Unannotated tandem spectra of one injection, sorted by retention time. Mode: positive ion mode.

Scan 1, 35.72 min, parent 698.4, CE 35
* 239.2 -> 79;
* 240.0 -> 39;
* 254.1 -> 32;
* 257.2 -> 71;
* 329.2 -> 538;
* 352.3 -> 111;
* 353.0 -> 52;
* 370.2 -> 438;
* 442.4 -> 85;
* 478.2 -> 24;
* 507.1 -> 56;
* 578.2 -> 33;
* 606.2 -> 349;
* 623.3 -> 528;
* 663.3 -> 27;
* 666.7 -> 25;
* 680.4 -> 999;
* 681.5 -> 40

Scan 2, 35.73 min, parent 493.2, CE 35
* 160.0 -> 11;
* 185.1 -> 17;
* 196.0 -> 55;
* 212.9 -> 97;
* 245.2 -> 11;
* 261.0 -> 12;
* 281.1 -> 514;
* 328.0 -> 13;
* 342.2 -> 49;
* 360.2 -> 999;
* 376.2 -> 36;
* 378.1 -> 69;
* 430.2 -> 16;
* 448.2 -> 18;
* 449.4 -> 10;
* 474.3 -> 42;
* 475.2 -> 254;
* 484.0 -> 17

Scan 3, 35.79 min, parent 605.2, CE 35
* 233.1 -> 250;
* 245.2 -> 108;
* 262.5 -> 143;
* 263.1 -> 999;
* 280.8 -> 215;
* 424.9 -> 218;
* 436.1 -> 77;
* 442.4 -> 223;
* 443.2 -> 806;
* 472.3 -> 93;
* 473.2 -> 124;
* 489.6 -> 82;
* 498.2 -> 83;
* 499.2 -> 86;
* 554.6 -> 87;
* 560.5 -> 135;
* 586.3 -> 321;
* 587.2 -> 462

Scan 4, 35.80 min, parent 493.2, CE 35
* 171.1 -> 12;
* 185.0 -> 13;
* 195.9 -> 55;
* 213.0 -> 104;
* 245.1 -> 15;
* 281.1 -> 423;
* 310.3 -> 10;
* 332.2 -> 10;
* 342.2 -> 49;
* 360.2 -> 999;
* 376.2 -> 10;
* 378.2 -> 71;
* 457.3 -> 12;
* 474.8 -> 77;
* 475.4 -> 135

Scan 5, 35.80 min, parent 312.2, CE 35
* 120.0 -> 15;
* 150.1 -> 22;
* 158.1 -> 11;
* 162.9 -> 41;
* 174.1 -> 43;
* 176.1 -> 57;
* 215.2 -> 22;
* 219.1 -> 28;
* 222.1 -> 53;
* 258.9 -> 17;
* 266.3 -> 21;
* 268.1 -> 13;
* 270.3 -> 15;
* 284.1 -> 31;
* 294.2 -> 381;
* 294.9 -> 999;
* 302.8 -> 40;
* 303.5 -> 18

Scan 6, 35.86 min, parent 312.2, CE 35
* 132.9 -> 13;
* 163.0 -> 45;
* 176.1 -> 15;
* 219.2 -> 12;
* 258.9 -> 13;
* 293.6 -> 22;
* 294.9 -> 999

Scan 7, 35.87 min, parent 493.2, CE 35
* 160.0 -> 11;
* 185.1 -> 11;
* 195.4 -> 14;
* 196.1 -> 47;
* 213.1 -> 100;
* 244.9 -> 10;
* 281.2 -> 528;
* 342.2 -> 48;
* 360.2 -> 999;
* 378.2 -> 55;
* 447.4 -> 10;
* 474.4 -> 40;
* 475.2 -> 182;
* 476.0 -> 12

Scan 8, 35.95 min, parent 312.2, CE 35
* 144.9 -> 12;
* 163.0 -> 55;
* 258.9 -> 10;
* 294.8 -> 999

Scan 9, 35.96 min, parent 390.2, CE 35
* 132.9 -> 89;
* 160.9 -> 174;
* 162.0 -> 57;
* 193.0 -> 999;
* 211.0 -> 151;
* 272.1 -> 49;
* 284.3 -> 32;
* 318.1 -> 47;
* 344.2 -> 126;
* 345.5 -> 55;
* 360.3 -> 42;
* 371.2 -> 37;
* 372.2 -> 275;
* 373.1 -> 79;
* 376.0 -> 71;
* 378.2 -> 53;
* 380.8 -> 147;
* 381.6 -> 198

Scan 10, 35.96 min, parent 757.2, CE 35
* 287.1 -> 441;
* 288.1 -> 366;
* 433.2 -> 73;
* 434.1 -> 198;
* 449.2 -> 999;
* 450.1 -> 891;
* 451.2 -> 347;
* 578.3 -> 153;
* 594.4 -> 79;
* 595.3 -> 400;
* 596.1 -> 767;
* 597.0 -> 191;
* 610.8 -> 202;
* 611.9 -> 777;
* 613.0 -> 325;
* 739.7 -> 90;
* 740.3 -> 137;
* 741.7 -> 110

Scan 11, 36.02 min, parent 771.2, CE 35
* 303.1 -> 999;
* 345.1 -> 131;
* 369.2 -> 18;
* 411.2 -> 21;
* 429.3 -> 11;
* 447.2 -> 53;
* 465.1 -> 797;
* 489.0 -> 13;
* 507.2 -> 15;
* 573.2 -> 18;
* 591.3 -> 113;
* 609.1 -> 200;
* 717.1 -> 11;
* 752.5 -> 13;
* 753.3 -> 26

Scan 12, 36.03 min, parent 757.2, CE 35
* 287.0 -> 483;
* 288.2 -> 346;
* 289.2 -> 125;
* 434.2 -> 241;
* 435.2 -> 92;
* 449.2 -> 651;
* 450.1 -> 886;
* 451.2 -> 426;
* 476.2 -> 96;
* 578.5 -> 117;
* 594.9 -> 450;
* 596.0 -> 798;
* 596.9 -> 365;
* 610.9 -> 315;
* 612.1 -> 999;
* 613.0 -> 437;
* 740.3 -> 279;
* 741.3 -> 118

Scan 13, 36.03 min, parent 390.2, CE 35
* 133.1 -> 29;
* 161.0 -> 200;
* 161.9 -> 29;
* 189.0 -> 20;
* 190.2 -> 41;
* 193.0 -> 999;
* 211.0 -> 67;
* 258.2 -> 17;
* 272.2 -> 29;
* 296.0 -> 24;
* 315.2 -> 36;
* 341.6 -> 33;
* 344.0 -> 77;
* 359.2 -> 25;
* 372.3 -> 107;
* 377.5 -> 22;
* 380.5 -> 35;
* 381.4 -> 32

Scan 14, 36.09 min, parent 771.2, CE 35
* 303.1 -> 999;
* 327.1 -> 13;
* 345.2 -> 123;
* 369.2 -> 25;
* 411.1 -> 17;
* 447.2 -> 41;
* 465.1 -> 804;
* 489.1 -> 11;
* 507.1 -> 23;
* 573.1 -> 20;
* 591.2 -> 83;
* 609.1 -> 186;
* 735.2 -> 13;
* 752.9 -> 19

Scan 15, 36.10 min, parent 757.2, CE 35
* 287.2 -> 574;
* 288.2 -> 503;
* 433.4 -> 129;
* 449.1 -> 581;
* 450.2 -> 909;
* 451.2 -> 142;
* 458.3 -> 127;
* 560.2 -> 129;
* 578.1 -> 197;
* 595.0 -> 145;
* 596.1 -> 573;
* 597.1 -> 230;
* 610.9 -> 200;
* 612.0 -> 999;
* 613.0 -> 249;
* 665.6 -> 119;
* 740.2 -> 373;
* 741.2 -> 176

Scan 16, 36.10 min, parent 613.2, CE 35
* 267.0 -> 138;
* 285.1 -> 290;
* 305.1 -> 115;
* 329.2 -> 105;
* 347.1 -> 67;
* 371.1 -> 133;
* 393.1 -> 75;
* 411.1 -> 309;
* 415.0 -> 148;
* 429.2 -> 325;
* 433.1 -> 669;
* 447.2 -> 795;
* 449.1 -> 70;
* 450.6 -> 417;
* 451.3 -> 999;
* 467.1 -> 88;
* 594.4 -> 86;
* 595.3 -> 240

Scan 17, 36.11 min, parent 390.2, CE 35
* 161.0 -> 137;
* 180.0 -> 27;
* 189.0 -> 82;
* 190.0 -> 32;
* 193.1 -> 999;
* 200.9 -> 29;
* 211.1 -> 53;
* 236.0 -> 22;
* 258.5 -> 20;
* 314.3 -> 56;
* 315.1 -> 32;
* 323.2 -> 22;
* 325.1 -> 22;
* 344.1 -> 71;
* 372.1 -> 82;
* 373.0 -> 51;
* 380.8 -> 63;
* 381.7 -> 57

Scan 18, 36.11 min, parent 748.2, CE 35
* 268.1 -> 32;
* 308.0 -> 999;
* 370.9 -> 40;
* 427.2 -> 373;
* 500.1 -> 868;
* 502.2 -> 33;
* 512.2 -> 26;
* 516.0 -> 60;
* 520.1 -> 43;
* 538.2 -> 58;
* 556.2 -> 327;
* 596.2 -> 24;
* 619.1 -> 337;
* 662.2 -> 118;
* 673.3 -> 95;
* 704.2 -> 58;
* 729.3 -> 24;
* 730.1 -> 104

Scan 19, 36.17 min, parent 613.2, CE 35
* 267.1 -> 147;
* 285.1 -> 234;
* 329.1 -> 76;
* 347.0 -> 50;
* 371.1 -> 74;
* 393.1 -> 67;
* 397.2 -> 58;
* 411.2 -> 253;
* 415.1 -> 128;
* 429.1 -> 230;
* 433.1 -> 471;
* 447.1 -> 618;
* 449.1 -> 49;
* 450.5 -> 136;
* 451.2 -> 999;
* 467.1 -> 60;
* 577.1 -> 59;
* 595.0 -> 227

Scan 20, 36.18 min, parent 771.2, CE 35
* 303.0 -> 999;
* 327.1 -> 12;
* 345.2 -> 131;
* 369.1 -> 12;
* 397.3 -> 18;
* 398.2 -> 22;
* 411.2 -> 11;
* 447.1 -> 56;
* 465.2 -> 751;
* 506.9 -> 10;
* 573.2 -> 20;
* 591.1 -> 93;
* 609.2 -> 177;
* 753.1 -> 26

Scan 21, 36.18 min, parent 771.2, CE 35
* 303.1 -> 999;
* 304.1 -> 64;
* 345.1 -> 134;
* 369.2 -> 13;
* 411.1 -> 19;
* 447.1 -> 49;
* 465.1 -> 759;
* 466.1 -> 88;
* 489.1 -> 10;
* 506.9 -> 13;
* 573.2 -> 17;
* 591.1 -> 107;
* 592.2 -> 17;
* 609.1 -> 213;
* 610.2 -> 36;
* 753.2 -> 26

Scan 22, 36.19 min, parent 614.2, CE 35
* 267.0 -> 144;
* 268.2 -> 88;
* 285.1 -> 170;
* 286.1 -> 180;
* 372.0 -> 86;
* 398.1 -> 126;
* 411.2 -> 137;
* 416.2 -> 176;
* 429.1 -> 165;
* 430.2 -> 373;
* 433.1 -> 166;
* 434.2 -> 386;
* 447.1 -> 286;
* 448.2 -> 599;
* 451.1 -> 322;
* 452.2 -> 999;
* 458.2 -> 110;
* 596.0 -> 384

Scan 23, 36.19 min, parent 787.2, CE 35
* 317.1 -> 349;
* 395.3 -> 97;
* 396.2 -> 36;
* 443.4 -> 59;
* 463.2 -> 90;
* 479.1 -> 891;
* 480.6 -> 38;
* 503.3 -> 40;
* 521.3 -> 35;
* 555.1 -> 66;
* 607.2 -> 36;
* 624.3 -> 67;
* 625.1 -> 999;
* 652.4 -> 39;
* 697.5 -> 39;
* 752.5 -> 56;
* 768.2 -> 106;
* 769.6 -> 48

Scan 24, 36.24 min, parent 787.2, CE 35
* 317.2 -> 401;
* 359.2 -> 21;
* 427.4 -> 18;
* 443.3 -> 17;
* 445.1 -> 45;
* 463.2 -> 119;
* 479.1 -> 908;
* 534.0 -> 19;
* 607.0 -> 39;
* 625.1 -> 999;
* 640.8 -> 102;
* 667.0 -> 22;
* 695.5 -> 29;
* 701.5 -> 20;
* 742.9 -> 37;
* 753.3 -> 26;
* 768.6 -> 62;
* 769.4 -> 27

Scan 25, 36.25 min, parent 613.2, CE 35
* 267.1 -> 133;
* 285.0 -> 253;
* 329.2 -> 62;
* 346.9 -> 54;
* 371.1 -> 100;
* 393.1 -> 60;
* 397.1 -> 68;
* 411.2 -> 268;
* 415.2 -> 153;
* 429.2 -> 253;
* 433.0 -> 524;
* 447.2 -> 610;
* 450.5 -> 62;
* 451.2 -> 999;
* 467.2 -> 62;
* 577.2 -> 52;
* 594.6 -> 86;
* 595.2 -> 191

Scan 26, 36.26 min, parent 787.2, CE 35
* 317.1 -> 517;
* 318.2 -> 240;
* 445.2 -> 138;
* 460.1 -> 154;
* 479.1 -> 821;
* 480.0 -> 819;
* 590.1 -> 232;
* 608.1 -> 126;
* 625.1 -> 999;
* 626.2 -> 823;
* 641.2 -> 118;
* 672.5 -> 121;
* 704.8 -> 199;
* 743.6 -> 164;
* 757.5 -> 133;
* 764.3 -> 122;
* 769.6 -> 143;
* 770.5 -> 204

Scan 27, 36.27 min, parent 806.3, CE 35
* 233.0 -> 29;
* 268.1 -> 22;
* 269.0 -> 23;
* 290.2 -> 35;
* 308.1 -> 999;
* 370.8 -> 48;
* 418.3 -> 21;
* 431.1 -> 23;
* 485.2 -> 361;
* 500.1 -> 871;
* 560.2 -> 39;
* 574.0 -> 21;
* 578.2 -> 34;
* 596.3 -> 91;
* 614.2 -> 444;
* 677.1 -> 188;
* 731.4 -> 70;
* 788.3 -> 43

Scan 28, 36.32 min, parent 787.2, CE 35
* 302.1 -> 15;
* 317.1 -> 407;
* 359.1 -> 20;
* 427.2 -> 19;
* 461.1 -> 34;
* 463.1 -> 100;
* 479.1 -> 901;
* 503.1 -> 22;
* 521.1 -> 15;
* 560.4 -> 20;
* 607.2 -> 21;
* 625.0 -> 999;
* 641.1 -> 138;
* 667.1 -> 17;
* 697.6 -> 14;
* 733.6 -> 23;
* 768.7 -> 48;
* 770.9 -> 18

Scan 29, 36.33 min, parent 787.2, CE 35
* 317.2 -> 540;
* 318.1 -> 144;
* 359.2 -> 106;
* 461.2 -> 88;
* 463.3 -> 181;
* 479.1 -> 860;
* 480.1 -> 536;
* 607.2 -> 136;
* 623.8 -> 95;
* 625.1 -> 860;
* 626.1 -> 999;
* 641.1 -> 195;
* 642.1 -> 111;
* 686.6 -> 89;
* 727.2 -> 151;
* 769.5 -> 124;
* 770.4 -> 218;
* 778.8 -> 82

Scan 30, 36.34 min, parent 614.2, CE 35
* 267.3 -> 137;
* 268.2 -> 91;
* 285.2 -> 153;
* 286.2 -> 241;
* 372.2 -> 93;
* 411.2 -> 223;
* 412.1 -> 312;
* 416.0 -> 132;
* 429.1 -> 248;
* 430.2 -> 299;
* 433.5 -> 239;
* 434.2 -> 487;
* 447.2 -> 190;
* 448.1 -> 601;
* 451.0 -> 354;
* 452.2 -> 999;
* 578.1 -> 131;
* 596.0 -> 406

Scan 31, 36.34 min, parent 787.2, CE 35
* 317.1 -> 753;
* 465.3 -> 179;
* 479.2 -> 634;
* 480.3 -> 805;
* 481.2 -> 654;
* 563.4 -> 191;
* 595.9 -> 269;
* 625.8 -> 999;
* 626.7 -> 275;
* 627.3 -> 722;
* 642.0 -> 598;
* 642.9 -> 660;
* 665.4 -> 164;
* 702.4 -> 269;
* 705.5 -> 200;
* 759.9 -> 248;
* 769.9 -> 200;
* 771.1 -> 569

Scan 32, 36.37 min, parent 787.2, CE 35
* 302.1 -> 35;
* 317.2 -> 493;
* 318.2 -> 111;
* 426.4 -> 41;
* 463.3 -> 198;
* 464.2 -> 62;
* 479.1 -> 999;
* 480.1 -> 271;
* 503.1 -> 54;
* 625.0 -> 567;
* 626.0 -> 185;
* 640.9 -> 362;
* 641.9 -> 245;
* 656.6 -> 48;
* 667.2 -> 35;
* 752.2 -> 36;
* 769.5 -> 113;
* 770.4 -> 41

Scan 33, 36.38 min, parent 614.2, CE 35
* 267.2 -> 152;
* 285.1 -> 102;
* 286.2 -> 304;
* 372.1 -> 101;
* 411.0 -> 104;
* 412.2 -> 272;
* 429.1 -> 85;
* 430.0 -> 237;
* 433.1 -> 139;
* 434.1 -> 382;
* 447.1 -> 248;
* 448.1 -> 479;
* 451.2 -> 437;
* 452.2 -> 999;
* 569.6 -> 90;
* 595.6 -> 120;
* 596.3 -> 203;
* 605.8 -> 89

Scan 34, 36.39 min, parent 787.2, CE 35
* 317.2 -> 522;
* 318.2 -> 383;
* 465.2 -> 106;
* 479.0 -> 477;
* 480.1 -> 999;
* 481.1 -> 551;
* 521.2 -> 102;
* 596.3 -> 87;
* 624.9 -> 115;
* 626.0 -> 560;
* 627.1 -> 279;
* 641.4 -> 163;
* 642.1 -> 490;
* 643.1 -> 611;
* 668.2 -> 86;
* 753.3 -> 85;
* 770.4 -> 143;
* 771.3 -> 110

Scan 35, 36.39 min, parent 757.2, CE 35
* 287.1 -> 396;
* 449.2 -> 814;
* 457.3 -> 202;
* 465.3 -> 128;
* 475.3 -> 286;
* 511.2 -> 181;
* 529.2 -> 399;
* 541.3 -> 102;
* 559.1 -> 201;
* 577.3 -> 374;
* 594.6 -> 155;
* 595.3 -> 318;
* 611.0 -> 425;
* 619.2 -> 462;
* 720.9 -> 125;
* 721.5 -> 69;
* 738.5 -> 134;
* 739.3 -> 999

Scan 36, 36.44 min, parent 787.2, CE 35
* 317.2 -> 726;
* 318.2 -> 308;
* 319.2 -> 248;
* 359.5 -> 121;
* 463.4 -> 123;
* 465.2 -> 91;
* 479.2 -> 999;
* 480.1 -> 869;
* 481.2 -> 825;
* 625.0 -> 265;
* 626.3 -> 345;
* 627.2 -> 237;
* 641.0 -> 245;
* 642.0 -> 661;
* 643.1 -> 698;
* 711.6 -> 99;
* 771.4 -> 162;
* 772.2 -> 150

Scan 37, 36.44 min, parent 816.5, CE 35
* 323.1 -> 55;
* 341.1 -> 470;
* 359.3 -> 240;
* 411.2 -> 18;
* 412.2 -> 31;
* 422.2 -> 27;
* 440.2 -> 999;
* 446.3 -> 18;
* 457.7 -> 79;
* 458.3 -> 709;
* 539.2 -> 104;
* 557.3 -> 736;
* 559.4 -> 53;
* 652.5 -> 50;
* 670.4 -> 47;
* 780.4 -> 22;
* 798.4 -> 165;
* 799.6 -> 31

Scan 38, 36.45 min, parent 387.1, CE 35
* 177.0 -> 217;
* 178.2 -> 220;
* 187.1 -> 664;
* 188.2 -> 214;
* 194.0 -> 133;
* 214.9 -> 596;
* 216.0 -> 296;
* 226.3 -> 198;
* 306.9 -> 256;
* 312.9 -> 999;
* 327.5 -> 175;
* 352.1 -> 205;
* 359.5 -> 130;
* 369.3 -> 248;
* 370.2 -> 812;
* 371.2 -> 294;
* 379.1 -> 636;
* 382.3 -> 235

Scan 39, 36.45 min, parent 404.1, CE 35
* 177.0 -> 428;
* 189.1 -> 252;
* 214.9 -> 106;
* 271.1 -> 147;
* 315.2 -> 145;
* 320.7 -> 105;
* 333.2 -> 427;
* 334.1 -> 166;
* 341.2 -> 133;
* 366.9 -> 96;
* 368.6 -> 163;
* 376.4 -> 169;
* 381.2 -> 76;
* 385.2 -> 220;
* 386.2 -> 999;
* 387.2 -> 136;
* 394.6 -> 181;
* 395.5 -> 116

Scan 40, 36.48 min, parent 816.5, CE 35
* 240.1 -> 20;
* 323.2 -> 40;
* 341.1 -> 475;
* 359.3 -> 258;
* 412.1 -> 30;
* 422.2 -> 27;
* 430.1 -> 21;
* 440.2 -> 999;
* 458.1 -> 745;
* 539.2 -> 90;
* 557.2 -> 653;
* 559.5 -> 56;
* 652.3 -> 37;
* 670.4 -> 43;
* 687.6 -> 17;
* 780.5 -> 19;
* 798.4 -> 179;
* 799.5 -> 21

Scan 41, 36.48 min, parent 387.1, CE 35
* 177.0 -> 141;
* 178.0 -> 153;
* 187.1 -> 920;
* 208.1 -> 119;
* 215.1 -> 617;
* 216.1 -> 319;
* 281.8 -> 150;
* 306.9 -> 219;
* 313.0 -> 999;
* 329.4 -> 125;
* 332.4 -> 138;
* 342.1 -> 124;
* 369.6 -> 314;
* 370.3 -> 799;
* 371.4 -> 548;
* 378.6 -> 412;
* 379.8 -> 328;
* 381.9 -> 122

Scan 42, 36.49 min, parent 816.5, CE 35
* 323.2 -> 45;
* 341.1 -> 478;
* 342.2 -> 65;
* 359.2 -> 171;
* 360.2 -> 30;
* 412.0 -> 31;
* 422.3 -> 33;
* 440.2 -> 999;
* 441.2 -> 223;
* 458.1 -> 809;
* 459.1 -> 171;
* 539.2 -> 70;
* 540.3 -> 28;
* 557.2 -> 833;
* 558.3 -> 228;
* 670.3 -> 59;
* 798.4 -> 163;
* 799.5 -> 67

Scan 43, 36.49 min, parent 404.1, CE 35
* 177.0 -> 425;
* 189.1 -> 527;
* 199.7 -> 121;
* 215.1 -> 184;
* 232.9 -> 244;
* 247.2 -> 131;
* 289.6 -> 126;
* 328.2 -> 197;
* 333.1 -> 729;
* 334.2 -> 391;
* 335.2 -> 126;
* 341.1 -> 153;
* 359.3 -> 114;
* 373.8 -> 156;
* 385.3 -> 424;
* 386.4 -> 999;
* 394.7 -> 750;
* 395.4 -> 575

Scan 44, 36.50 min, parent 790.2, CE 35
* 317.2 -> 484;
* 318.2 -> 404;
* 319.2 -> 298;
* 465.3 -> 216;
* 479.2 -> 446;
* 480.3 -> 999;
* 481.2 -> 953;
* 482.1 -> 354;
* 502.9 -> 113;
* 625.2 -> 121;
* 626.8 -> 282;
* 627.8 -> 485;
* 641.1 -> 199;
* 643.1 -> 648;
* 644.1 -> 508;
* 646.9 -> 159;
* 675.5 -> 412;
* 772.9 -> 179

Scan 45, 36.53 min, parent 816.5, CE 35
* 315.0 -> 16;
* 323.2 -> 59;
* 341.1 -> 466;
* 359.2 -> 231;
* 412.3 -> 28;
* 422.1 -> 34;
* 440.1 -> 999;
* 446.3 -> 24;
* 458.1 -> 876;
* 539.2 -> 78;
* 557.2 -> 746;
* 559.5 -> 43;
* 652.5 -> 27;
* 669.8 -> 21;
* 670.6 -> 34;
* 780.4 -> 23;
* 798.5 -> 179;
* 799.5 -> 16

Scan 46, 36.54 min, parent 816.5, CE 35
* 323.2 -> 50;
* 341.1 -> 490;
* 342.2 -> 65;
* 359.2 -> 254;
* 360.2 -> 61;
* 430.1 -> 38;
* 440.1 -> 999;
* 441.1 -> 216;
* 458.1 -> 902;
* 459.1 -> 169;
* 539.3 -> 82;
* 557.2 -> 882;
* 558.2 -> 211;
* 559.4 -> 49;
* 652.4 -> 43;
* 670.7 -> 35;
* 798.6 -> 134;
* 799.5 -> 105

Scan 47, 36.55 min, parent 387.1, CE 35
* 175.2 -> 127;
* 176.0 -> 179;
* 177.1 -> 151;
* 187.1 -> 431;
* 189.1 -> 151;
* 215.0 -> 744;
* 306.6 -> 224;
* 310.3 -> 147;
* 313.0 -> 914;
* 314.4 -> 135;
* 335.3 -> 129;
* 344.5 -> 133;
* 352.3 -> 330;
* 370.1 -> 999;
* 371.4 -> 780;
* 373.6 -> 155;
* 378.9 -> 497;
* 379.7 -> 148

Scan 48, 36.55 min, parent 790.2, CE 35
* 317.2 -> 632;
* 318.1 -> 583;
* 320.1 -> 158;
* 464.0 -> 136;
* 465.3 -> 122;
* 479.3 -> 440;
* 480.2 -> 999;
* 481.1 -> 981;
* 482.2 -> 563;
* 626.3 -> 327;
* 627.2 -> 304;
* 628.1 -> 456;
* 643.1 -> 748;
* 644.1 -> 771;
* 675.1 -> 237;
* 764.6 -> 161;
* 771.2 -> 226;
* 772.4 -> 275

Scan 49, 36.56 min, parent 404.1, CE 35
* 177.0 -> 544;
* 187.2 -> 120;
* 189.0 -> 221;
* 205.1 -> 195;
* 215.1 -> 307;
* 233.2 -> 125;
* 250.0 -> 175;
* 310.2 -> 150;
* 313.5 -> 112;
* 333.2 -> 479;
* 334.1 -> 329;
* 335.2 -> 275;
* 341.1 -> 215;
* 385.4 -> 351;
* 386.2 -> 864;
* 387.2 -> 410;
* 394.5 -> 999;
* 395.9 -> 114

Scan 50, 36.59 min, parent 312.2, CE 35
* 144.8 -> 15;
* 162.8 -> 86;
* 259.1 -> 11;
* 294.2 -> 249;
* 294.9 -> 999

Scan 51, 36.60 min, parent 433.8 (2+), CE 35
* 240.2 -> 146;
* 258.1 -> 235;
* 286.0 -> 525;
* 291.4 -> 219;
* 331.3 -> 261;
* 369.4 -> 446;
* 375.4 -> 999;
* 380.4 -> 380;
* 389.4 -> 851;
* 415.6 -> 451;
* 424.9 -> 543;
* 468.4 -> 571;
* 469.4 -> 115;
* 536.2 -> 155;
* 581.4 -> 838;
* 582.4 -> 160;
* 664.4 -> 556;
* 665.5 -> 127

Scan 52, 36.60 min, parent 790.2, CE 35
* 317.2 -> 389;
* 318.2 -> 551;
* 319.2 -> 264;
* 479.0 -> 598;
* 480.1 -> 738;
* 481.2 -> 999;
* 482.2 -> 993;
* 577.6 -> 159;
* 584.3 -> 169;
* 626.1 -> 180;
* 626.9 -> 267;
* 628.1 -> 576;
* 642.1 -> 313;
* 642.9 -> 721;
* 644.1 -> 660;
* 675.3 -> 171;
* 741.2 -> 217;
* 745.4 -> 192

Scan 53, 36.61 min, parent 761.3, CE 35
* 419.2 -> 128;
* 428.3 -> 110;
* 449.5 -> 124;
* 453.3 -> 118;
* 479.2 -> 215;
* 485.4 -> 117;
* 514.9 -> 121;
* 563.2 -> 952;
* 580.8 -> 370;
* 581.4 -> 668;
* 599.1 -> 468;
* 614.2 -> 162;
* 632.9 -> 152;
* 644.7 -> 156;
* 647.5 -> 161;
* 686.4 -> 114;
* 725.1 -> 237;
* 742.9 -> 999

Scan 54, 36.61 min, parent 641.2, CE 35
* 317.1 -> 211;
* 359.1 -> 19;
* 456.3 -> 133;
* 461.2 -> 20;
* 479.1 -> 999;
* 507.1 -> 19;
* 525.5 -> 31;
* 526.3 -> 79;
* 527.3 -> 26;
* 566.8 -> 46;
* 567.6 -> 45;
* 575.8 -> 77;
* 584.3 -> 50;
* 604.1 -> 24;
* 606.4 -> 15;
* 622.4 -> 41;
* 623.4 -> 73;
* 624.3 -> 14

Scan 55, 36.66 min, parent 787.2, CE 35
* 317.1 -> 452;
* 359.1 -> 20;
* 427.2 -> 18;
* 461.1 -> 12;
* 463.2 -> 71;
* 479.1 -> 999;
* 589.2 -> 11;
* 607.1 -> 11;
* 625.1 -> 319;
* 641.0 -> 511

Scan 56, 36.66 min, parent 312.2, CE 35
* 132.7 -> 11;
* 144.9 -> 13;
* 162.8 -> 71;
* 258.8 -> 12;
* 294.8 -> 999

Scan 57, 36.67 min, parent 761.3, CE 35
* 452.3 -> 164;
* 461.2 -> 266;
* 477.5 -> 157;
* 479.1 -> 221;
* 484.8 -> 156;
* 485.5 -> 129;
* 563.2 -> 690;
* 581.1 -> 999;
* 599.0 -> 845;
* 614.2 -> 207;
* 683.6 -> 206;
* 694.6 -> 137;
* 714.9 -> 126;
* 722.7 -> 119;
* 724.5 -> 132;
* 737.9 -> 132;
* 739.6 -> 145;
* 743.4 -> 318

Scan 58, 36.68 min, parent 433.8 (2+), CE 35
* 240.1 -> 155;
* 258.0 -> 225;
* 286.1 -> 535;
* 291.2 -> 234;
* 331.2 -> 261;
* 369.5 -> 430;
* 375.4 -> 999;
* 379.3 -> 157;
* 380.4 -> 453;
* 389.3 -> 926;
* 399.2 -> 128;
* 415.6 -> 278;
* 424.9 -> 610;
* 468.3 -> 568;
* 492.4 -> 158;
* 536.3 -> 153;
* 581.4 -> 880;
* 664.4 -> 705

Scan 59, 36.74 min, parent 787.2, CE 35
* 302.1 -> 14;
* 317.1 -> 491;
* 359.1 -> 24;
* 383.2 -> 10;
* 427.2 -> 15;
* 445.1 -> 15;
* 461.2 -> 17;
* 463.1 -> 104;
* 479.1 -> 999;
* 607.2 -> 12;
* 625.0 -> 344;
* 641.0 -> 519;
* 769.2 -> 12

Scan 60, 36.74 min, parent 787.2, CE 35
* 317.1 -> 507;
* 359.3 -> 22;
* 427.2 -> 22;
* 445.2 -> 37;
* 461.2 -> 17;
* 463.2 -> 140;
* 479.1 -> 999;
* 480.2 -> 65;
* 505.1 -> 16;
* 589.1 -> 20;
* 605.9 -> 20;
* 607.3 -> 34;
* 625.0 -> 574;
* 626.0 -> 40;
* 641.0 -> 645;
* 641.9 -> 39;
* 769.2 -> 40;
* 770.1 -> 20

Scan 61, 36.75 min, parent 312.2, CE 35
* 144.9 -> 16;
* 162.8 -> 70;
* 258.8 -> 17;
* 294.2 -> 150;
* 294.9 -> 999

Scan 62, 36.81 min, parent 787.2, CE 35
* 302.3 -> 13;
* 317.1 -> 455;
* 359.1 -> 34;
* 383.0 -> 11;
* 427.3 -> 17;
* 445.2 -> 13;
* 463.1 -> 85;
* 479.1 -> 999;
* 503.3 -> 16;
* 520.9 -> 17;
* 606.7 -> 13;
* 625.0 -> 351;
* 640.9 -> 536;
* 768.9 -> 11

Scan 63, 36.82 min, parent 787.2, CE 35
* 317.1 -> 432;
* 318.1 -> 30;
* 359.1 -> 51;
* 427.2 -> 23;
* 445.2 -> 29;
* 460.9 -> 35;
* 462.7 -> 21;
* 463.3 -> 117;
* 479.1 -> 999;
* 480.0 -> 111;
* 505.1 -> 42;
* 589.5 -> 27;
* 607.3 -> 45;
* 625.0 -> 492;
* 626.0 -> 67;
* 641.0 -> 778;
* 642.1 -> 92;
* 769.3 -> 50

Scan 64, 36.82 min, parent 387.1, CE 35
* 144.1 -> 285;
* 161.0 -> 634;
* 171.0 -> 71;
* 177.0 -> 999;
* 194.0 -> 118;
* 195.0 -> 78;
* 206.9 -> 78;
* 217.1 -> 84;
* 225.0 -> 154;
* 270.1 -> 106;
* 274.4 -> 86;
* 341.1 -> 271;
* 342.4 -> 141;
* 343.2 -> 177;
* 368.5 -> 287;
* 369.2 -> 568;
* 377.4 -> 220;
* 378.3 -> 73

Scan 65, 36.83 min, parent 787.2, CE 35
* 317.2 -> 897;
* 318.2 -> 414;
* 319.1 -> 367;
* 427.2 -> 169;
* 463.1 -> 205;
* 464.0 -> 518;
* 479.1 -> 955;
* 480.2 -> 987;
* 481.0 -> 864;
* 590.1 -> 197;
* 626.1 -> 876;
* 627.2 -> 572;
* 641.0 -> 470;
* 641.9 -> 999;
* 643.1 -> 761;
* 733.5 -> 215;
* 770.5 -> 265;
* 771.4 -> 263

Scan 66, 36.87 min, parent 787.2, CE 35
* 317.2 -> 664;
* 318.2 -> 199;
* 426.9 -> 56;
* 463.2 -> 245;
* 464.3 -> 89;
* 479.1 -> 999;
* 480.1 -> 386;
* 503.6 -> 65;
* 504.2 -> 70;
* 521.2 -> 52;
* 560.5 -> 59;
* 606.7 -> 55;
* 624.9 -> 590;
* 626.0 -> 185;
* 641.0 -> 690;
* 642.1 -> 260;
* 769.8 -> 84;
* 770.4 -> 78

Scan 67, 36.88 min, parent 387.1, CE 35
* 143.8 -> 163;
* 161.0 -> 640;
* 177.0 -> 999;
* 195.1 -> 99;
* 203.1 -> 111;
* 225.0 -> 108;
* 269.4 -> 115;
* 274.3 -> 101;
* 341.2 -> 306;
* 342.2 -> 252;
* 343.2 -> 499;
* 349.2 -> 135;
* 350.4 -> 121;
* 351.4 -> 116;
* 355.8 -> 131;
* 359.5 -> 134;
* 368.5 -> 316;
* 369.2 -> 888

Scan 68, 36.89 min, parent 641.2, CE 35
* 317.1 -> 252;
* 359.3 -> 11;
* 461.1 -> 14;
* 479.0 -> 999

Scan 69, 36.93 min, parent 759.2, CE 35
* 415.4 -> 155;
* 433.0 -> 290;
* 435.2 -> 168;
* 445.4 -> 188;
* 474.8 -> 327;
* 525.9 -> 184;
* 534.4 -> 197;
* 596.2 -> 999;
* 597.3 -> 389;
* 611.2 -> 253;
* 612.4 -> 310;
* 613.2 -> 165;
* 683.2 -> 220;
* 684.7 -> 271;
* 693.5 -> 183;
* 728.0 -> 167;
* 740.2 -> 301;
* 741.6 -> 320

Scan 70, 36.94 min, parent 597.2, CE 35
* 289.1 -> 173;
* 399.2 -> 61;
* 417.1 -> 109;
* 435.0 -> 208;
* 451.0 -> 100;
* 457.2 -> 79;
* 458.1 -> 223;
* 459.3 -> 181;
* 476.2 -> 94;
* 477.1 -> 93;
* 513.1 -> 69;
* 530.2 -> 88;
* 531.2 -> 122;
* 543.2 -> 74;
* 560.2 -> 177;
* 561.2 -> 235;
* 578.1 -> 999;
* 579.2 -> 790

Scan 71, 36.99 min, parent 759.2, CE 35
* 281.0 -> 201;
* 433.1 -> 258;
* 450.9 -> 223;
* 453.4 -> 204;
* 474.6 -> 265;
* 579.3 -> 201;
* 595.4 -> 303;
* 596.3 -> 224;
* 597.0 -> 193;
* 611.4 -> 182;
* 636.4 -> 176;
* 671.8 -> 223;
* 693.1 -> 999;
* 694.0 -> 197;
* 715.8 -> 260;
* 726.2 -> 239;
* 740.5 -> 551;
* 741.3 -> 481

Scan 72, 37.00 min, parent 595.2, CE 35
* 457.2 -> 84;
* 458.2 -> 295;
* 459.3 -> 207;
* 476.2 -> 95;
* 477.2 -> 83;
* 500.4 -> 43;
* 501.2 -> 43;
* 512.1 -> 65;
* 513.3 -> 79;
* 525.2 -> 40;
* 530.2 -> 144;
* 531.2 -> 129;
* 542.2 -> 47;
* 543.2 -> 55;
* 560.1 -> 218;
* 561.3 -> 225;
* 578.2 -> 999;
* 579.1 -> 882

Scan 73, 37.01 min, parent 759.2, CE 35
* 366.3 -> 106;
* 452.2 -> 999;
* 466.2 -> 154;
* 474.1 -> 99;
* 585.3 -> 139;
* 595.5 -> 239;
* 597.3 -> 225;
* 612.7 -> 207;
* 613.5 -> 800;
* 623.0 -> 211;
* 624.9 -> 124;
* 684.2 -> 133;
* 693.6 -> 221;
* 697.7 -> 132;
* 716.1 -> 117;
* 725.9 -> 172;
* 741.5 -> 104;
* 742.3 -> 310

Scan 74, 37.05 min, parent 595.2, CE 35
* 410.1 -> 11;
* 457.2 -> 64;
* 458.3 -> 289;
* 475.2 -> 24;
* 476.3 -> 92;
* 482.3 -> 31;
* 500.3 -> 54;
* 512.2 -> 96;
* 524.3 -> 59;
* 529.5 -> 16;
* 530.1 -> 131;
* 542.1 -> 93;
* 560.1 -> 253;
* 578.1 -> 999

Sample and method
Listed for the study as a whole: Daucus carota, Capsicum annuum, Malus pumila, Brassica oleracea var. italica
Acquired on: LTQ-FT (Thermo Fisher Scientific)
Sample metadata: tissue: peeled fruit; isolate: KDRI2022_SE62_KP010; organism: Citrus unshiu
Dataset: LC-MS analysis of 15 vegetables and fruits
